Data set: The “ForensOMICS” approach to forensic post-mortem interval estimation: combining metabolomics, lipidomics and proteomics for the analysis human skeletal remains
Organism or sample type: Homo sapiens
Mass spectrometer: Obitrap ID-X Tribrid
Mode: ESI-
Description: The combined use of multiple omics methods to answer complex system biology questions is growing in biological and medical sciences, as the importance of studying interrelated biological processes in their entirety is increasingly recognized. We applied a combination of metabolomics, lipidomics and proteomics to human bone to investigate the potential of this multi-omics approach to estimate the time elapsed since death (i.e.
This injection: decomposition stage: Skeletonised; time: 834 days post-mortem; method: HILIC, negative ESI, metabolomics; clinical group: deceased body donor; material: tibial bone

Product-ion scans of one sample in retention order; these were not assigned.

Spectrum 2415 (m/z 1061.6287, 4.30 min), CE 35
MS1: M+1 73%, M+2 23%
Mz:181.924 intensity:6 | Mz:190.226 intensity:6 | Mz:213.054 intensity:6 | Mz:236.159 intensity:6 | Mz:264.241 intensity:6 | Mz:347.364 intensity:7 | Mz:411.811 intensity:6 | Mz:414.890 intensity:8 | Mz:551.437 intensity:8 | Mz:591.457 intensity:7 | Mz:613.951 intensity:7 | Mz:683.449 intensity:11 | Mz:712.412 intensity:9 | Mz:1015.622 intensity:100

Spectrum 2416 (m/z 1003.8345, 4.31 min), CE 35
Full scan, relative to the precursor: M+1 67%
Mz:146.097 intensity:62 | Mz:155.840 intensity:65 | Mz:311.757 intensity:91 | Mz:489.345 intensity:86 | Mz:691.530 intensity:87 | Mz:791.565 intensity:100 | Mz:919.870 intensity:90 | Mz:967.929 intensity:96

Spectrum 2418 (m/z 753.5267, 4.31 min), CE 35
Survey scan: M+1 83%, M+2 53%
Mz:130.086 intensity:9 | Mz:168.113 intensity:7 | Mz:186.123 intensity:5 | Mz:199.180 intensity:3 | Mz:243.170 intensity:3 | Mz:308.294 intensity:4 | Mz:312.264 intensity:4 | Mz:377.315 intensity:4 | Mz:425.275 intensity:7 | Mz:460.388 intensity:42 | Mz:478.399 intensity:44 | Mz:508.409 intensity:14 | Mz:717.550 intensity:100 | Mz:753.527 intensity:60

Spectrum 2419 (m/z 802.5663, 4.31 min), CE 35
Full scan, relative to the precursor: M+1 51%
Mz:130.086 intensity:6 | Mz:168.113 intensity:10 | Mz:186.123 intensity:6 | Mz:223.144 intensity:2 | Mz:243.169 intensity:2 | Mz:308.294 intensity:5 | Mz:312.263 intensity:5 | Mz:377.316 intensity:3 | Mz:425.275 intensity:4 | Mz:460.388 intensity:33 | Mz:478.398 intensity:37 | Mz:508.409 intensity:16 | Mz:558.368 intensity:2 | Mz:717.550 intensity:100

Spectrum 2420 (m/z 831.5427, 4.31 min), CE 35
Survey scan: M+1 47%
Mz:112.985 intensity:100 | Mz:122.834 intensity:2 | Mz:133.918 intensity:2 | Mz:139.006 intensity:7 | Mz:178.112 intensity:2 | Mz:245.995 intensity:2 | Mz:325.744 intensity:2 | Mz:354.849 intensity:2 | Mz:460.388 intensity:3 | Mz:478.400 intensity:4 | Mz:526.161 intensity:2 | Mz:689.639 intensity:3 | Mz:717.550 intensity:19 | Mz:831.541 intensity:4

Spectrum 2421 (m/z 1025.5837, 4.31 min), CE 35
Mz:128.959 intensity:20 | Mz:168.880 intensity:21 | Mz:206.985 intensity:27 | Mz:270.747 intensity:29 | Mz:372.704 intensity:28 | Mz:385.207 intensity:26 | Mz:397.892 intensity:26 | Mz:930.142 intensity:30 | Mz:989.607 intensity:100

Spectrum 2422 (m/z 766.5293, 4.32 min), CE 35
Mz:379.093 intensity:7 | Mz:426.280 intensity:8 | Mz:427.280 intensity:7 | Mz:460.387 intensity:7 | Mz:461.391 intensity:12 | Mz:462.395 intensity:20 | Mz:463.397 intensity:15 | Mz:479.402 intensity:11 | Mz:480.403 intensity:10 | Mz:481.408 intensity:15 | Mz:719.558 intensity:8 | Mz:720.559 intensity:100 | Mz:730.557 intensity:13 | Mz:766.528 intensity:12

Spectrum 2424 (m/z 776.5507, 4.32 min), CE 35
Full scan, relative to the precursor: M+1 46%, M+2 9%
Mz:130.087 intensity:3 | Mz:168.113 intensity:9 | Mz:186.123 intensity:5 | Mz:204.771 intensity:3 | Mz:351.299 intensity:4 | Mz:425.275 intensity:3 | Mz:434.373 intensity:24 | Mz:435.356 intensity:3 | Mz:452.383 intensity:23 | Mz:482.394 intensity:19 | Mz:602.414 intensity:3 | Mz:691.535 intensity:100 | Mz:730.554 intensity:19 | Mz:767.317 intensity:3

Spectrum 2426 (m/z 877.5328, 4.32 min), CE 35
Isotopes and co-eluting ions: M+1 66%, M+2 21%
Mz:99.925 intensity:3 | Mz:100.933 intensity:76 | Mz:115.920 intensity:44 | Mz:116.928 intensity:2 | Mz:158.975 intensity:100 | Mz:297.763 intensity:1

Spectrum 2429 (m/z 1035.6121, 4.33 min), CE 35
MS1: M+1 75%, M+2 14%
Mz:109.872 intensity:4 | Mz:114.147 intensity:5 | Mz:120.964 intensity:6 | Mz:290.730 intensity:7 | Mz:637.354 intensity:9 | Mz:691.621 intensity:8 | Mz:691.887 intensity:9 | Mz:700.552 intensity:8 | Mz:726.342 intensity:8 | Mz:855.034 intensity:8 | Mz:990.611 intensity:100

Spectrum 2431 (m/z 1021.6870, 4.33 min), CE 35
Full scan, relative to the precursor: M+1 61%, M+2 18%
Mz:106.930 intensity:5 | Mz:127.137 intensity:4 | Mz:151.087 intensity:8 | Mz:451.230 intensity:9 | Mz:495.243 intensity:43 | Mz:496.249 intensity:9 | Mz:658.253 intensity:8 | Mz:869.624 intensity:9 | Mz:887.630 intensity:71 | Mz:931.655 intensity:100 | Mz:975.681 intensity:45

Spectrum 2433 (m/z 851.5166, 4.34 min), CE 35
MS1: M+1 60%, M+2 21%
Mz:93.876 intensity:2 | Mz:99.925 intensity:4 | Mz:100.933 intensity:72 | Mz:110.877 intensity:2 | Mz:115.920 intensity:50 | Mz:128.968 intensity:2 | Mz:142.869 intensity:2 | Mz:145.861 intensity:3 | Mz:158.975 intensity:100 | Mz:173.155 intensity:3 | Mz:185.129 intensity:3 | Mz:242.285 intensity:3 | Mz:474.844 intensity:4

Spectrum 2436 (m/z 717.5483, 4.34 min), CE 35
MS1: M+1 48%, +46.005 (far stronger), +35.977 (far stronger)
Mz:124.030 intensity:10 | Mz:126.082 intensity:10 | Mz:130.087 intensity:14 | Mz:160.854 intensity:9 | Mz:164.119 intensity:10 | Mz:168.115 intensity:11 | Mz:382.154 intensity:12 | Mz:425.275 intensity:11 | Mz:460.393 intensity:39 | Mz:478.403 intensity:38 | Mz:508.414 intensity:12 | Mz:562.764 intensity:10 | Mz:657.500 intensity:40 | Mz:717.556 intensity:100

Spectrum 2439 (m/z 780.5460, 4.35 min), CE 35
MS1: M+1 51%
Mz:163.128 intensity:6 | Mz:206.126 intensity:6 | Mz:228.089 intensity:7 | Mz:261.861 intensity:7 | Mz:305.204 intensity:6 | Mz:460.390 intensity:9 | Mz:462.235 intensity:7 | Mz:478.399 intensity:22 | Mz:508.410 intensity:10 | Mz:510.718 intensity:7 | Mz:631.330 intensity:7 | Mz:670.560 intensity:7 | Mz:717.550 intensity:83 | Mz:780.545 intensity:100

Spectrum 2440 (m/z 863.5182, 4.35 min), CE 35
Mz:100.933 intensity:100 | Mz:102.927 intensity:11 | Mz:115.920 intensity:52 | Mz:144.923 intensity:61 | Mz:144.991 intensity:15 | Mz:158.974 intensity:48 | Mz:224.266 intensity:12 | Mz:246.903 intensity:16 | Mz:277.730 intensity:16 | Mz:290.973 intensity:15 | Mz:391.035 intensity:16 | Mz:398.212 intensity:16 | Mz:493.856 intensity:17 | Mz:568.773 intensity:17

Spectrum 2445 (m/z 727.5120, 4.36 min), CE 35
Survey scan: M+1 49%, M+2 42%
Mz:130.087 intensity:9 | Mz:140.071 intensity:3 | Mz:168.113 intensity:8 | Mz:186.124 intensity:5 | Mz:199.181 intensity:2 | Mz:243.170 intensity:2 | Mz:282.279 intensity:6 | Mz:351.299 intensity:3 | Mz:425.275 intensity:6 | Mz:434.373 intensity:42 | Mz:452.384 intensity:39 | Mz:482.394 intensity:15 | Mz:691.534 intensity:100 | Mz:727.511 intensity:68

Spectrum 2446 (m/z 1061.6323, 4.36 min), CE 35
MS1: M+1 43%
Mz:109.088 intensity:8 | Mz:167.980 intensity:10 | Mz:168.161 intensity:10 | Mz:169.917 intensity:10 | Mz:333.094 intensity:11 | Mz:345.191 intensity:12 | Mz:357.261 intensity:10 | Mz:455.270 intensity:12 | Mz:494.040 intensity:12 | Mz:626.142 intensity:11 | Mz:639.107 intensity:13 | Mz:844.693 intensity:11 | Mz:960.373 intensity:14 | Mz:1015.626 intensity:100

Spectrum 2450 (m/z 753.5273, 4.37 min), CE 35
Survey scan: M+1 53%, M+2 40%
Mz:130.086 intensity:8 | Mz:168.113 intensity:7 | Mz:186.124 intensity:6 | Mz:199.180 intensity:3 | Mz:308.294 intensity:4 | Mz:312.264 intensity:3 | Mz:377.315 intensity:4 | Mz:425.275 intensity:8 | Mz:460.389 intensity:39 | Mz:478.399 intensity:39 | Mz:490.400 intensity:2 | Mz:508.409 intensity:14 | Mz:717.550 intensity:100 | Mz:753.527 intensity:67

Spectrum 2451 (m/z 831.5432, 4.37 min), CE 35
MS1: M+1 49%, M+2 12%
Mz:94.966 intensity:1 | Mz:104.104 intensity:1 | Mz:112.985 intensity:100 | Mz:116.126 intensity:1 | Mz:199.779 intensity:2 | Mz:244.134 intensity:2 | Mz:478.400 intensity:3 | Mz:508.408 intensity:2 | Mz:717.550 intensity:11 | Mz:831.542 intensity:4

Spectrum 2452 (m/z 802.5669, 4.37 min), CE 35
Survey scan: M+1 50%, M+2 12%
Mz:130.086 intensity:6 | Mz:168.113 intensity:6 | Mz:186.123 intensity:5 | Mz:199.180 intensity:2 | Mz:308.294 intensity:4 | Mz:312.264 intensity:3 | Mz:377.317 intensity:3 | Mz:381.284 intensity:2 | Mz:425.274 intensity:6 | Mz:460.388 intensity:35 | Mz:478.398 intensity:35 | Mz:490.400 intensity:3 | Mz:508.408 intensity:18 | Mz:717.550 intensity:100

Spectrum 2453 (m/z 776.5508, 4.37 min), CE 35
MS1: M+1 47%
Mz:177.089 intensity:18 | Mz:229.831 intensity:13 | Mz:252.177 intensity:14 | Mz:351.300 intensity:19 | Mz:369.738 intensity:15 | Mz:385.839 intensity:16 | Mz:434.373 intensity:44 | Mz:452.384 intensity:40 | Mz:482.393 intensity:23 | Mz:503.026 intensity:15 | Mz:518.519 intensity:16 | Mz:609.135 intensity:16 | Mz:691.535 intensity:100 | Mz:730.552 intensity:60

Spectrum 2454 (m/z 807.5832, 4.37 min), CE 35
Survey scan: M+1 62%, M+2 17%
Mz:168.113 intensity:9 | Mz:186.124 intensity:10 | Mz:199.180 intensity:6 | Mz:327.339 intensity:6 | Mz:397.739 intensity:7 | Mz:460.388 intensity:30 | Mz:478.400 intensity:29 | Mz:487.775 intensity:6 | Mz:508.409 intensity:20 | Mz:603.474 intensity:6 | Mz:626.460 intensity:7 | Mz:629.323 intensity:9 | Mz:717.550 intensity:100 | Mz:761.419 intensity:9

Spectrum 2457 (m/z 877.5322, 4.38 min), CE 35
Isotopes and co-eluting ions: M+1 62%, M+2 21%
Mz:99.925 intensity:3 | Mz:100.933 intensity:63 | Mz:115.920 intensity:40 | Mz:158.975 intensity:100 | Mz:723.481 intensity:1 | Mz:801.483 intensity:1 | Mz:846.492 intensity:1

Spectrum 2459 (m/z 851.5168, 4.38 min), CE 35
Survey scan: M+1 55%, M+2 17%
Mz:100.933 intensity:79 | Mz:115.920 intensity:69 | Mz:129.884 intensity:9 | Mz:142.061 intensity:7 | Mz:158.974 intensity:100 | Mz:174.108 intensity:9 | Mz:175.990 intensity:9 | Mz:717.554 intensity:12 | Mz:739.382 intensity:12

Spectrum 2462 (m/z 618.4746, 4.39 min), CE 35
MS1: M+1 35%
Mz:86.918 intensity:3 | Mz:109.047 intensity:3 | Mz:122.839 intensity:3 | Mz:129.998 intensity:3 | Mz:195.030 intensity:3 | Mz:237.117 intensity:3 | Mz:333.209 intensity:3 | Mz:350.234 intensity:5 | Mz:365.183 intensity:3 | Mz:398.269 intensity:3 | Mz:403.701 intensity:3 | Mz:482.298 intensity:5 | Mz:570.344 intensity:3 | Mz:618.474 intensity:100

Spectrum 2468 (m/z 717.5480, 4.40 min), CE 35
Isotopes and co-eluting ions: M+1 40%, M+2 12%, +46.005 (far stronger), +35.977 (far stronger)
Mz:154.172 intensity:25 | Mz:164.839 intensity:24 | Mz:168.114 intensity:29 | Mz:320.845 intensity:20 | Mz:350.183 intensity:23 | Mz:373.122 intensity:20 | Mz:460.392 intensity:40 | Mz:478.404 intensity:58 | Mz:576.826 intensity:24 | Mz:657.501 intensity:34 | Mz:717.555 intensity:100

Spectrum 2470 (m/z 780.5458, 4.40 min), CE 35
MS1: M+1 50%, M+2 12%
Mz:99.008 intensity:6 | Mz:115.127 intensity:9 | Mz:122.832 intensity:10 | Mz:153.898 intensity:8 | Mz:155.956 intensity:9 | Mz:161.002 intensity:10 | Mz:460.386 intensity:14 | Mz:478.398 intensity:23 | Mz:508.409 intensity:14 | Mz:553.086 intensity:14 | Mz:717.550 intensity:88 | Mz:720.538 intensity:12 | Mz:744.565 intensity:13 | Mz:780.546 intensity:100

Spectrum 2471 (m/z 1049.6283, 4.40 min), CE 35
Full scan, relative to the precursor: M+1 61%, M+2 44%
Mz:122.925 intensity:4 | Mz:132.004 intensity:4 | Mz:198.105 intensity:4 | Mz:511.512 intensity:7 | Mz:518.931 intensity:7 | Mz:621.119 intensity:7 | Mz:671.452 intensity:8 | Mz:763.235 intensity:6 | Mz:812.405 intensity:6 | Mz:925.707 intensity:7 | Mz:1003.622 intensity:100

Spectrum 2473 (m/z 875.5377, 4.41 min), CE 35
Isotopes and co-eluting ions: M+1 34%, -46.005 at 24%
Mz:98.938 intensity:51 | Mz:101.026 intensity:16 | Mz:113.926 intensity:28 | Mz:156.980 intensity:100 | Mz:157.965 intensity:21 | Mz:236.903 intensity:26 | Mz:369.155 intensity:25 | Mz:427.450 intensity:36 | Mz:711.340 intensity:25 | Mz:842.391 intensity:27

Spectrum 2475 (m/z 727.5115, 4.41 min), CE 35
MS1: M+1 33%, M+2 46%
Mz:112.985 intensity:8 | Mz:122.839 intensity:14 | Mz:131.970 intensity:8 | Mz:146.867 intensity:9 | Mz:298.199 intensity:9 | Mz:321.004 intensity:10 | Mz:434.375 intensity:52 | Mz:447.471 intensity:8 | Mz:452.386 intensity:47 | Mz:482.396 intensity:14 | Mz:539.027 intensity:11 | Mz:691.539 intensity:100 | Mz:691.597 intensity:9 | Mz:727.517 intensity:69

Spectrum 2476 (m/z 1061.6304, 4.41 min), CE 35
Mz:103.973 intensity:8 | Mz:116.876 intensity:10 | Mz:143.951 intensity:10 | Mz:143.985 intensity:10 | Mz:202.111 intensity:12 | Mz:216.861 intensity:11 | Mz:228.825 intensity:12 | Mz:319.795 intensity:13 | Mz:386.651 intensity:12 | Mz:401.297 intensity:12 | Mz:526.041 intensity:15 | Mz:546.941 intensity:14 | Mz:1015.629 intensity:100

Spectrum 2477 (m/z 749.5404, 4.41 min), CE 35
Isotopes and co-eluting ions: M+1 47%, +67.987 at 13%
Mz:103.039 intensity:3 | Mz:209.145 intensity:5 | Mz:273.701 intensity:6 | Mz:308.165 intensity:6 | Mz:347.138 intensity:6 | Mz:460.389 intensity:19 | Mz:474.405 intensity:17 | Mz:478.400 intensity:13 | Mz:492.414 intensity:22 | Mz:703.535 intensity:100

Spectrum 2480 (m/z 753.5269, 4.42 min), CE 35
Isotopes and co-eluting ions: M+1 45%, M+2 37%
Mz:130.086 intensity:9 | Mz:168.113 intensity:7 | Mz:186.123 intensity:7 | Mz:199.180 intensity:3 | Mz:243.170 intensity:2 | Mz:308.294 intensity:4 | Mz:312.264 intensity:4 | Mz:377.315 intensity:6 | Mz:425.274 intensity:6 | Mz:460.388 intensity:40 | Mz:478.399 intensity:44 | Mz:508.409 intensity:15 | Mz:717.550 intensity:100 | Mz:753.527 intensity:70

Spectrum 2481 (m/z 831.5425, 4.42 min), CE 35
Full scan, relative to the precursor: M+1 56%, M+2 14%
Mz:98.935 intensity:3 | Mz:110.001 intensity:3 | Mz:112.985 intensity:100 | Mz:157.964 intensity:3 | Mz:221.075 intensity:4 | Mz:588.837 intensity:4 | Mz:706.646 intensity:4 | Mz:717.549 intensity:6 | Mz:725.369 intensity:5

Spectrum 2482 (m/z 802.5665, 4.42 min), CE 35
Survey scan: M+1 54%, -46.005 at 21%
Mz:130.087 intensity:9 | Mz:149.938 intensity:4 | Mz:156.818 intensity:4 | Mz:168.114 intensity:6 | Mz:186.123 intensity:5 | Mz:246.725 intensity:4 | Mz:257.188 intensity:4 | Mz:308.294 intensity:5 | Mz:342.269 intensity:5 | Mz:425.275 intensity:7 | Mz:460.388 intensity:41 | Mz:478.399 intensity:33 | Mz:508.410 intensity:21 | Mz:717.550 intensity:100

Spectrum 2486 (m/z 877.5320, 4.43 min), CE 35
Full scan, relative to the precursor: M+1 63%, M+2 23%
Mz:99.925 intensity:3 | Mz:100.933 intensity:75 | Mz:115.920 intensity:51 | Mz:124.859 intensity:2 | Mz:131.133 intensity:2 | Mz:132.923 intensity:2 | Mz:148.105 intensity:2 | Mz:158.974 intensity:100 | Mz:168.110 intensity:2 | Mz:344.127 intensity:3 | Mz:390.865 intensity:2 | Mz:401.708 intensity:3 | Mz:830.598 intensity:3

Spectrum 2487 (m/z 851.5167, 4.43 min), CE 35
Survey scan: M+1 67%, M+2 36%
Mz:96.985 intensity:29 | Mz:100.933 intensity:100 | Mz:133.095 intensity:32 | Mz:136.127 intensity:37 | Mz:158.975 intensity:71 | Mz:180.066 intensity:41 | Mz:274.705 intensity:41 | Mz:506.719 intensity:51 | Mz:522.835 intensity:52 | Mz:700.247 intensity:60

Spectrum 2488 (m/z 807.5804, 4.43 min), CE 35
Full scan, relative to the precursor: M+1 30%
Mz:108.127 intensity:9 | Mz:118.925 intensity:10 | Mz:130.086 intensity:12 | Mz:142.166 intensity:11 | Mz:185.169 intensity:12 | Mz:284.722 intensity:13 | Mz:300.743 intensity:16 | Mz:460.387 intensity:31 | Mz:478.400 intensity:23 | Mz:508.410 intensity:21 | Mz:717.549 intensity:100

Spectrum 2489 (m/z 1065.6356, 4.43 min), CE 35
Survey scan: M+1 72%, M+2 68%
Mz:418.207 intensity:16 | Mz:536.248 intensity:14 | Mz:587.675 intensity:12 | Mz:677.326 intensity:12 | Mz:985.635 intensity:26 | Mz:1019.639 intensity:17 | Mz:1029.655 intensity:100

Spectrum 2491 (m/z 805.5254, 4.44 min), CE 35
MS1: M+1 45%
Mz:88.942 intensity:10 | Mz:112.985 intensity:42 | Mz:192.786 intensity:19 | Mz:213.192 intensity:18 | Mz:248.730 intensity:21 | Mz:327.192 intensity:24 | Mz:467.442 intensity:22 | Mz:603.284 intensity:22 | Mz:627.518 intensity:100 | Mz:759.618 intensity:32

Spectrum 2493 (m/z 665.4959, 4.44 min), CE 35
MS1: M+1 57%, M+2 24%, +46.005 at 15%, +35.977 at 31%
Mz:82.016 intensity:7 | Mz:87.064 intensity:7 | Mz:107.998 intensity:6 | Mz:119.070 intensity:6 | Mz:141.930 intensity:6 | Mz:144.971 intensity:6 | Mz:185.875 intensity:5 | Mz:475.805 intensity:6 | Mz:489.428 intensity:19 | Mz:544.205 intensity:6 | Mz:665.497 intensity:100

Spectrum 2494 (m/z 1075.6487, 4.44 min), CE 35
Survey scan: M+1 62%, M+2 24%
Mz:133.894 intensity:4 | Mz:211.210 intensity:5 | Mz:345.928 intensity:6 | Mz:543.229 intensity:8 | Mz:644.047 intensity:6 | Mz:735.628 intensity:6 | Mz:985.628 intensity:8 | Mz:1029.645 intensity:100

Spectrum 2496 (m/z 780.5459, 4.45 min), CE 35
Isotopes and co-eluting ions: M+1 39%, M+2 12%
Mz:103.972 intensity:6 | Mz:113.859 intensity:9 | Mz:120.156 intensity:9 | Mz:122.840 intensity:14 | Mz:688.562 intensity:14 | Mz:717.551 intensity:29 | Mz:744.570 intensity:45 | Mz:780.546 intensity:100

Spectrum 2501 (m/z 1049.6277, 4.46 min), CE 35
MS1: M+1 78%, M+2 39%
Mz:236.102 intensity:3 | Mz:365.161 intensity:3 | Mz:424.102 intensity:2 | Mz:542.393 intensity:5 | Mz:554.240 intensity:3 | Mz:646.818 intensity:3 | Mz:647.813 intensity:3 | Mz:671.451 intensity:8 | Mz:686.873 intensity:3 | Mz:697.332 intensity:6 | Mz:836.523 intensity:3 | Mz:874.570 intensity:3 | Mz:925.113 intensity:3 | Mz:1003.622 intensity:100

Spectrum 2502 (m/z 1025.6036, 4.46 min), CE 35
Mz:108.084 intensity:29 | Mz:120.083 intensity:31 | Mz:134.097 intensity:40 | Mz:134.119 intensity:33 | Mz:136.162 intensity:33 | Mz:173.933 intensity:42 | Mz:417.073 intensity:52 | Mz:521.512 intensity:54 | Mz:593.346 intensity:50 | Mz:717.283 intensity:64 | Mz:922.769 intensity:52 | Mz:989.627 intensity:100

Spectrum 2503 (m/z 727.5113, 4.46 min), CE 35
Mz:90.879 intensity:28 | Mz:112.986 intensity:41 | Mz:201.115 intensity:34 | Mz:429.067 intensity:31 | Mz:452.385 intensity:37 | Mz:546.475 intensity:29 | Mz:614.345 intensity:33 | Mz:669.194 intensity:33 | Mz:691.540 intensity:100 | Mz:727.519 intensity:32

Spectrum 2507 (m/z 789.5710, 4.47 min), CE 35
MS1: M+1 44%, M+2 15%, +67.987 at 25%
Mz:86.033 intensity:3 | Mz:104.135 intensity:4 | Mz:122.888 intensity:5 | Mz:130.087 intensity:8 | Mz:137.936 intensity:6 | Mz:199.159 intensity:6 | Mz:266.956 intensity:7 | Mz:274.850 intensity:7 | Mz:486.404 intensity:40 | Mz:504.414 intensity:34 | Mz:534.423 intensity:17 | Mz:702.520 intensity:9 | Mz:743.566 intensity:100

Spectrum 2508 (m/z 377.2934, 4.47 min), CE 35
Mz:104.953 intensity:8 | Mz:110.971 intensity:5 | Mz:180.068 intensity:6 | Mz:269.068 intensity:5 | Mz:275.824 intensity:5 | Mz:331.264 intensity:11 | Mz:377.294 intensity:100

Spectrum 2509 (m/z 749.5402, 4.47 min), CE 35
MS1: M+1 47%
Mz:95.939 intensity:5 | Mz:109.098 intensity:6 | Mz:224.185 intensity:8 | Mz:236.758 intensity:8 | Mz:450.668 intensity:9 | Mz:460.389 intensity:13 | Mz:474.403 intensity:11 | Mz:492.415 intensity:20 | Mz:703.535 intensity:100

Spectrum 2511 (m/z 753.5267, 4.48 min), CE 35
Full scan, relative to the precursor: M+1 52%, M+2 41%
Mz:130.086 intensity:9 | Mz:168.112 intensity:8 | Mz:186.123 intensity:5 | Mz:243.169 intensity:2 | Mz:308.293 intensity:4 | Mz:312.263 intensity:4 | Mz:377.315 intensity:4 | Mz:425.273 intensity:7 | Mz:460.352 intensity:3 | Mz:460.387 intensity:42 | Mz:478.398 intensity:38 | Mz:508.408 intensity:16 | Mz:717.550 intensity:100 | Mz:753.526 intensity:68

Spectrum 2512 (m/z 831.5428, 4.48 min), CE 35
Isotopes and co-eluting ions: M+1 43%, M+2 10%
Mz:112.985 intensity:100 | Mz:156.835 intensity:7 | Mz:200.954 intensity:7 | Mz:208.881 intensity:8 | Mz:253.984 intensity:8 | Mz:364.980 intensity:8 | Mz:393.209 intensity:9 | Mz:469.833 intensity:8 | Mz:491.373 intensity:8 | Mz:506.547 intensity:8 | Mz:584.218 intensity:9 | Mz:615.300 intensity:10 | Mz:717.549 intensity:14 | Mz:729.285 intensity:8

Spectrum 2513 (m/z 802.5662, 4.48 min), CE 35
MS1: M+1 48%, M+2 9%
Mz:98.086 intensity:4 | Mz:163.145 intensity:5 | Mz:168.113 intensity:7 | Mz:460.389 intensity:25 | Mz:478.400 intensity:26 | Mz:508.410 intensity:28 | Mz:717.550 intensity:100

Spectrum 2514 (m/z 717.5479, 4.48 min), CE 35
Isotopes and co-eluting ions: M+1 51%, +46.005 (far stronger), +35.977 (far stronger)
Mz:132.866 intensity:54 | Mz:142.820 intensity:52 | Mz:177.024 intensity:58 | Mz:217.075 intensity:53 | Mz:283.886 intensity:61 | Mz:340.191 intensity:63 | Mz:538.155 intensity:52 | Mz:717.556 intensity:100

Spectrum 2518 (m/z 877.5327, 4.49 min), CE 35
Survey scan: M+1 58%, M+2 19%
Mz:99.925 intensity:4 | Mz:100.933 intensity:73 | Mz:115.920 intensity:39 | Mz:145.893 intensity:2 | Mz:158.975 intensity:100 | Mz:172.957 intensity:3 | Mz:222.836 intensity:3 | Mz:236.962 intensity:3 | Mz:261.741 intensity:3 | Mz:309.828 intensity:3 | Mz:342.028 intensity:4 | Mz:401.155 intensity:3 | Mz:614.871 intensity:3 | Mz:826.961 intensity:4

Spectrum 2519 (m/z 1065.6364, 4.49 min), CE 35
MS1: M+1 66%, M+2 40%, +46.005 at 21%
Mz:110.143 intensity:6 | Mz:501.926 intensity:9 | Mz:677.325 intensity:13 | Mz:709.398 intensity:10 | Mz:925.244 intensity:10 | Mz:985.634 intensity:36 | Mz:1029.656 intensity:100

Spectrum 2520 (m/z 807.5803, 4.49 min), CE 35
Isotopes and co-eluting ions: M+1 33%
Mz:192.194 intensity:23 | Mz:194.188 intensity:25 | Mz:200.821 intensity:24 | Mz:234.120 intensity:24 | Mz:255.963 intensity:22 | Mz:301.306 intensity:22 | Mz:393.671 intensity:26 | Mz:402.946 intensity:25 | Mz:460.388 intensity:52 | Mz:585.918 intensity:24 | Mz:629.520 intensity:40 | Mz:717.550 intensity:100 | Mz:733.241 intensity:28 | Mz:761.422 intensity:38

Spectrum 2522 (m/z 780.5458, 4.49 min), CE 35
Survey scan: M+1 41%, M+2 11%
Mz:158.963 intensity:16 | Mz:184.123 intensity:17 | Mz:225.273 intensity:18 | Mz:302.853 intensity:22 | Mz:383.096 intensity:19 | Mz:404.235 intensity:19 | Mz:505.832 intensity:19 | Mz:531.181 intensity:22 | Mz:559.838 intensity:21 | Mz:566.546 intensity:17 | Mz:634.741 intensity:20 | Mz:717.549 intensity:40 | Mz:744.571 intensity:48 | Mz:780.545 intensity:100

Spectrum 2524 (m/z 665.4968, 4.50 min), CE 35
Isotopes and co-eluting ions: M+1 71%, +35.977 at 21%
Mz:83.081 intensity:7 | Mz:83.981 intensity:6 | Mz:122.886 intensity:6 | Mz:140.011 intensity:6 | Mz:201.918 intensity:5 | Mz:286.842 intensity:6 | Mz:409.873 intensity:7 | Mz:426.077 intensity:6 | Mz:489.429 intensity:21 | Mz:573.567 intensity:7 | Mz:599.294 intensity:6 | Mz:619.481 intensity:7 | Mz:665.497 intensity:100

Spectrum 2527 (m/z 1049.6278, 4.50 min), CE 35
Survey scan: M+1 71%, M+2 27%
Mz:130.061 intensity:3 | Mz:187.942 intensity:2 | Mz:259.118 intensity:2 | Mz:365.160 intensity:4 | Mz:425.180 intensity:5 | Mz:462.847 intensity:2 | Mz:542.395 intensity:3 | Mz:554.238 intensity:5 | Mz:657.433 intensity:4 | Mz:697.339 intensity:3 | Mz:803.503 intensity:2 | Mz:897.563 intensity:3 | Mz:909.530 intensity:3 | Mz:1003.623 intensity:100

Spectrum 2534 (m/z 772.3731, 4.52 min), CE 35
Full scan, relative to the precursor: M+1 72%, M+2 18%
Mz:100.933 intensity:75 | Mz:103.929 intensity:16 | Mz:115.920 intensity:52 | Mz:118.966 intensity:24 | Mz:120.835 intensity:19 | Mz:153.948 intensity:25 | Mz:158.974 intensity:100 | Mz:187.046 intensity:24 | Mz:202.780 intensity:26 | Mz:462.284 intensity:57 | Mz:594.381 intensity:93 | Mz:726.479 intensity:49

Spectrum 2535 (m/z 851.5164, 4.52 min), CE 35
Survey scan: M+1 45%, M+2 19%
Mz:92.860 intensity:20 | Mz:100.933 intensity:100 | Mz:102.072 intensity:27 | Mz:115.079 intensity:25 | Mz:115.920 intensity:59 | Mz:124.017 intensity:28 | Mz:130.055 intensity:32 | Mz:134.924 intensity:28 | Mz:158.974 intensity:93 | Mz:196.141 intensity:40 | Mz:277.329 intensity:44 | Mz:324.330 intensity:46 | Mz:458.958 intensity:44

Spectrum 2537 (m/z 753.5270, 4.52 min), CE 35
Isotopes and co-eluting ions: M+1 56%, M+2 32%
Mz:130.086 intensity:9 | Mz:168.113 intensity:5 | Mz:186.123 intensity:5 | Mz:243.170 intensity:3 | Mz:312.263 intensity:4 | Mz:377.316 intensity:5 | Mz:425.274 intensity:9 | Mz:460.388 intensity:41 | Mz:474.403 intensity:6 | Mz:478.398 intensity:44 | Mz:492.415 intensity:5 | Mz:508.409 intensity:14 | Mz:717.550 intensity:100 | Mz:753.526 intensity:54

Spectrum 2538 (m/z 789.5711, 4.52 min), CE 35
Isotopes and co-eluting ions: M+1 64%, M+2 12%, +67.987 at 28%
Mz:130.086 intensity:8 | Mz:145.125 intensity:6 | Mz:168.113 intensity:7 | Mz:259.219 intensity:6 | Mz:313.342 intensity:6 | Mz:326.178 intensity:7 | Mz:403.328 intensity:7 | Mz:404.314 intensity:7 | Mz:486.403 intensity:46 | Mz:504.414 intensity:30 | Mz:534.425 intensity:15 | Mz:557.340 intensity:6 | Mz:743.565 intensity:100 | Mz:744.196 intensity:6

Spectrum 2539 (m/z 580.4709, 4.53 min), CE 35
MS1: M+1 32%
Mz:93.078 intensity:10 | Mz:373.413 intensity:11 | Mz:467.963 intensity:12 | Mz:562.462 intensity:31 | Mz:580.471 intensity:100

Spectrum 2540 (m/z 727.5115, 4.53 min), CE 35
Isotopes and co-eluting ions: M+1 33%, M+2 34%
Mz:104.911 intensity:11 | Mz:107.990 intensity:10 | Mz:112.985 intensity:24 | Mz:134.009 intensity:11 | Mz:186.124 intensity:11 | Mz:187.132 intensity:12 | Mz:366.799 intensity:11 | Mz:448.389 intensity:18 | Mz:466.402 intensity:49 | Mz:691.540 intensity:100 | Mz:727.516 intensity:81

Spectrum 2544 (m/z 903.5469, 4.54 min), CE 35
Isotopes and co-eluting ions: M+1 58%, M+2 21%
Mz:100.933 intensity:44 | Mz:129.964 intensity:26 | Mz:158.974 intensity:100 | Mz:198.179 intensity:34 | Mz:212.925 intensity:31 | Mz:296.131 intensity:33 | Mz:301.853 intensity:30 | Mz:394.335 intensity:34 | Mz:564.676 intensity:40 | Mz:637.386 intensity:34 | Mz:711.912 intensity:38 | Mz:753.815 intensity:36

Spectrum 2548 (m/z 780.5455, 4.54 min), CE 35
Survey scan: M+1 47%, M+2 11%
Mz:94.025 intensity:17 | Mz:119.136 intensity:20 | Mz:119.884 intensity:20 | Mz:124.130 intensity:24 | Mz:128.061 intensity:21 | Mz:145.994 intensity:24 | Mz:176.175 intensity:28 | Mz:191.040 intensity:27 | Mz:241.969 intensity:30 | Mz:389.849 intensity:35 | Mz:487.410 intensity:37 | Mz:504.414 intensity:39 | Mz:744.570 intensity:76 | Mz:780.543 intensity:100

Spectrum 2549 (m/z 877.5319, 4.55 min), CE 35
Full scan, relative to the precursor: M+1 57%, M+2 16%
Mz:100.933 intensity:80 | Mz:115.920 intensity:35 | Mz:158.974 intensity:100 | Mz:165.089 intensity:7 | Mz:204.832 intensity:7 | Mz:235.033 intensity:7 | Mz:299.805 intensity:8 | Mz:315.934 intensity:7 | Mz:355.278 intensity:8 | Mz:416.389 intensity:7 | Mz:453.456 intensity:7 | Mz:567.950 intensity:9 | Mz:619.092 intensity:8 | Mz:767.531 intensity:8

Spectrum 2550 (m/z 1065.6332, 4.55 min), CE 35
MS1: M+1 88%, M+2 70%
Mz:229.839 intensity:12 | Mz:257.322 intensity:13 | Mz:272.168 intensity:14 | Mz:278.065 intensity:13 | Mz:301.854 intensity:14 | Mz:494.938 intensity:15 | Mz:985.631 intensity:28 | Mz:1019.652 intensity:26 | Mz:1027.988 intensity:14 | Mz:1029.656 intensity:100

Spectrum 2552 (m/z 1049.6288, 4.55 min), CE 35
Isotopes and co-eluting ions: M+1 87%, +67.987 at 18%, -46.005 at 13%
Mz:108.142 intensity:2 | Mz:110.854 intensity:3 | Mz:121.096 intensity:3 | Mz:162.024 intensity:4 | Mz:163.879 intensity:4 | Mz:239.839 intensity:4 | Mz:461.125 intensity:5 | Mz:787.400 intensity:4 | Mz:823.658 intensity:5 | Mz:1003.624 intensity:100 | Mz:1045.893 intensity:5

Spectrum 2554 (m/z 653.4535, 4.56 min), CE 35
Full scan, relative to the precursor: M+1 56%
Mz:81.985 intensity:24 | Mz:100.933 intensity:70 | Mz:109.960 intensity:23 | Mz:158.975 intensity:100 | Mz:164.903 intensity:27 | Mz:183.020 intensity:25 | Mz:196.959 intensity:28 | Mz:229.866 intensity:29 | Mz:230.937 intensity:29 | Mz:252.164 intensity:26 | Mz:327.869 intensity:29 | Mz:517.931 intensity:29 | Mz:637.502 intensity:33

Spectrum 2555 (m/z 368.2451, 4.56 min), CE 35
Mz:100.091 intensity:14 | Mz:137.910 intensity:14 | Mz:148.139 intensity:14 | Mz:150.912 intensity:13 | Mz:156.998 intensity:30 | Mz:181.034 intensity:20 | Mz:183.050 intensity:21 | Mz:199.045 intensity:15 | Mz:206.211 intensity:15 | Mz:224.076 intensity:75 | Mz:296.097 intensity:83 | Mz:324.091 intensity:100

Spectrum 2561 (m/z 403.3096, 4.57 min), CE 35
Mz:63.921 intensity:12 | Mz:63.983 intensity:14 | Mz:68.955 intensity:12 | Mz:308.668 intensity:13 | Mz:403.310 intensity:100

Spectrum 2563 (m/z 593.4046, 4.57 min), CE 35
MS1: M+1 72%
Mz:80.921 intensity:100 | Mz:86.963 intensity:97 | Mz:120.042 intensity:88 | Mz:122.995 intensity:86 | Mz:137.942 intensity:91 | Mz:166.176 intensity:85 | Mz:208.774 intensity:85 | Mz:246.310 intensity:96 | Mz:303.361 intensity:77 | Mz:321.708 intensity:88 | Mz:342.192 intensity:82 | Mz:431.472 intensity:86

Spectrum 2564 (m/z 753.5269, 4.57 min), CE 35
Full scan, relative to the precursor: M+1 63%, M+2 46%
Mz:130.086 intensity:5 | Mz:158.153 intensity:3 | Mz:168.113 intensity:6 | Mz:199.181 intensity:4 | Mz:226.078 intensity:4 | Mz:460.389 intensity:25 | Mz:464.711 intensity:5 | Mz:474.405 intensity:18 | Mz:478.399 intensity:24 | Mz:492.415 intensity:14 | Mz:502.760 intensity:5 | Mz:522.425 intensity:6 | Mz:717.550 intensity:100 | Mz:753.527 intensity:54

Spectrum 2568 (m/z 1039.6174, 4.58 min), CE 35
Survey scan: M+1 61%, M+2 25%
Mz:119.979 intensity:7 | Mz:121.984 intensity:7 | Mz:159.968 intensity:9 | Mz:187.867 intensity:12 | Mz:191.056 intensity:12 | Mz:255.780 intensity:11 | Mz:410.695 intensity:13 | Mz:448.983 intensity:13 | Mz:455.812 intensity:13 | Mz:959.616 intensity:23 | Mz:979.121 intensity:13 | Mz:1003.640 intensity:100

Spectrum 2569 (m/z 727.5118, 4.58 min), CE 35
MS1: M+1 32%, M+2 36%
Mz:112.985 intensity:16 | Mz:168.114 intensity:14 | Mz:191.812 intensity:8 | Mz:411.262 intensity:15 | Mz:448.393 intensity:37 | Mz:466.403 intensity:25 | Mz:496.412 intensity:13 | Mz:593.373 intensity:11 | Mz:691.541 intensity:100 | Mz:704.564 intensity:10 | Mz:727.516 intensity:65

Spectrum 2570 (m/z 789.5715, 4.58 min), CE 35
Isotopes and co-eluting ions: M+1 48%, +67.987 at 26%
Mz:95.897 intensity:3 | Mz:96.013 intensity:4 | Mz:130.086 intensity:5 | Mz:139.898 intensity:4 | Mz:168.113 intensity:8 | Mz:186.123 intensity:7 | Mz:204.086 intensity:5 | Mz:283.831 intensity:6 | Mz:290.164 intensity:6 | Mz:363.428 intensity:6 | Mz:486.404 intensity:30 | Mz:504.414 intensity:36 | Mz:534.424 intensity:22 | Mz:743.566 intensity:100

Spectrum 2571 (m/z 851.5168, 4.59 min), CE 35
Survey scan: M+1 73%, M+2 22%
Mz:92.057 intensity:12 | Mz:98.925 intensity:13 | Mz:100.933 intensity:56 | Mz:101.128 intensity:11 | Mz:113.056 intensity:14 | Mz:113.114 intensity:14 | Mz:115.920 intensity:27 | Mz:158.974 intensity:100 | Mz:249.314 intensity:20 | Mz:296.706 intensity:20 | Mz:410.111 intensity:21 | Mz:475.485 intensity:23 | Mz:590.491 intensity:27 | Mz:633.151 intensity:22

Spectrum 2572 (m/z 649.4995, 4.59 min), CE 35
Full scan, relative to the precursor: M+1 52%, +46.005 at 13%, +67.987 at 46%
Mz:108.952 intensity:6 | Mz:149.969 intensity:6 | Mz:180.951 intensity:6 | Mz:281.247 intensity:11 | Mz:299.258 intensity:100 | Mz:581.512 intensity:58 | Mz:634.702 intensity:6 | Mz:649.499 intensity:70

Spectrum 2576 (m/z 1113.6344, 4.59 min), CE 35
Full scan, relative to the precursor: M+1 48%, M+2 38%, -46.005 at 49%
Mz:106.117 intensity:6 | Mz:129.050 intensity:6 | Mz:135.821 intensity:8 | Mz:239.781 intensity:8 | Mz:261.147 intensity:10 | Mz:308.945 intensity:11 | Mz:341.019 intensity:10 | Mz:364.253 intensity:10 | Mz:536.248 intensity:13 | Mz:803.075 intensity:10 | Mz:1033.628 intensity:24 | Mz:1077.660 intensity:100

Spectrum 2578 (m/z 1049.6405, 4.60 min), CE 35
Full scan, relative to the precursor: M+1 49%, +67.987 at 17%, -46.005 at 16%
Mz:109.954 intensity:9 | Mz:119.942 intensity:9 | Mz:146.059 intensity:11 | Mz:149.037 intensity:10 | Mz:314.794 intensity:11 | Mz:368.311 intensity:13 | Mz:404.292 intensity:11 | Mz:497.749 intensity:14 | Mz:638.964 intensity:14 | Mz:959.615 intensity:21 | Mz:1003.632 intensity:100

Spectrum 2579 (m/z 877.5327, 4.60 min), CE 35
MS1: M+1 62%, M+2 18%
Mz:98.932 intensity:7 | Mz:100.933 intensity:69 | Mz:105.996 intensity:8 | Mz:115.920 intensity:39 | Mz:122.858 intensity:9 | Mz:141.979 intensity:10 | Mz:158.974 intensity:100 | Mz:165.897 intensity:10 | Mz:205.838 intensity:11 | Mz:384.210 intensity:13 | Mz:691.459 intensity:16 | Mz:699.555 intensity:18 | Mz:812.618 intensity:13

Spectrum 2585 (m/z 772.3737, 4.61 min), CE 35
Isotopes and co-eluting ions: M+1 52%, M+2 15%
Mz:100.933 intensity:89 | Mz:115.920 intensity:51 | Mz:123.015 intensity:28 | Mz:133.115 intensity:25 | Mz:158.975 intensity:100 | Mz:187.895 intensity:29 | Mz:462.283 intensity:62 | Mz:594.381 intensity:96

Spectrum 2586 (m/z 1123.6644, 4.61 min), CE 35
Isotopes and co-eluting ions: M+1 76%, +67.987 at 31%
Mz:112.868 intensity:10 | Mz:173.972 intensity:14 | Mz:190.060 intensity:13 | Mz:198.207 intensity:13 | Mz:237.790 intensity:13 | Mz:247.237 intensity:16 | Mz:301.935 intensity:16 | Mz:402.424 intensity:19 | Mz:414.060 intensity:19 | Mz:811.178 intensity:16 | Mz:1015.625 intensity:18 | Mz:1077.657 intensity:100

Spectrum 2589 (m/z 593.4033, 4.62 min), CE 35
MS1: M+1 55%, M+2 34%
Mz:76.978 intensity:76 | Mz:173.133 intensity:94 | Mz:234.059 intensity:81 | Mz:306.886 intensity:73 | Mz:335.240 intensity:80 | Mz:489.562 intensity:100 | Mz:490.581 intensity:83 | Mz:566.213 intensity:73

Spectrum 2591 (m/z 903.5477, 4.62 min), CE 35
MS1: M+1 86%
Mz:100.933 intensity:93 | Mz:101.954 intensity:38 | Mz:103.135 intensity:32 | Mz:136.016 intensity:41 | Mz:158.975 intensity:100 | Mz:226.268 intensity:52 | Mz:273.243 intensity:68 | Mz:306.886 intensity:58 | Mz:344.878 intensity:49 | Mz:404.916 intensity:57 | Mz:588.678 intensity:66 | Mz:619.923 intensity:68 | Mz:804.504 intensity:62

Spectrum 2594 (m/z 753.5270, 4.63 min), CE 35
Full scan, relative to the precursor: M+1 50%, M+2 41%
Mz:168.113 intensity:9 | Mz:182.186 intensity:5 | Mz:184.807 intensity:6 | Mz:185.165 intensity:7 | Mz:298.245 intensity:6 | Mz:310.687 intensity:6 | Mz:411.259 intensity:8 | Mz:474.404 intensity:34 | Mz:492.414 intensity:32 | Mz:522.424 intensity:11 | Mz:597.166 intensity:6 | Mz:617.268 intensity:7 | Mz:717.550 intensity:100 | Mz:753.528 intensity:78

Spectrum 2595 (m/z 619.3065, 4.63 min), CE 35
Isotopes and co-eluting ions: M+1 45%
Mz:79.993 intensity:14 | Mz:94.119 intensity:17 | Mz:100.933 intensity:100 | Mz:115.920 intensity:47 | Mz:145.992 intensity:15 | Mz:158.974 intensity:79 | Mz:195.971 intensity:16 | Mz:483.296 intensity:22

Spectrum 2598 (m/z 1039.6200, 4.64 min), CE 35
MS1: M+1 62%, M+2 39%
Mz:112.924 intensity:8 | Mz:114.973 intensity:7 | Mz:167.876 intensity:10 | Mz:242.133 intensity:13 | Mz:360.089 intensity:16 | Mz:538.674 intensity:13 | Mz:927.600 intensity:17 | Mz:959.617 intensity:49 | Mz:1003.642 intensity:100

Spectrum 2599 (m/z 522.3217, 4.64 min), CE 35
Mz:73.333 intensity:12 | Mz:105.305 intensity:21 | Mz:122.826 intensity:17 | Mz:173.403 intensity:100 | Mz:173.412 intensity:23 | Mz:240.601 intensity:13 | Mz:397.647 intensity:14 | Mz:411.674 intensity:15
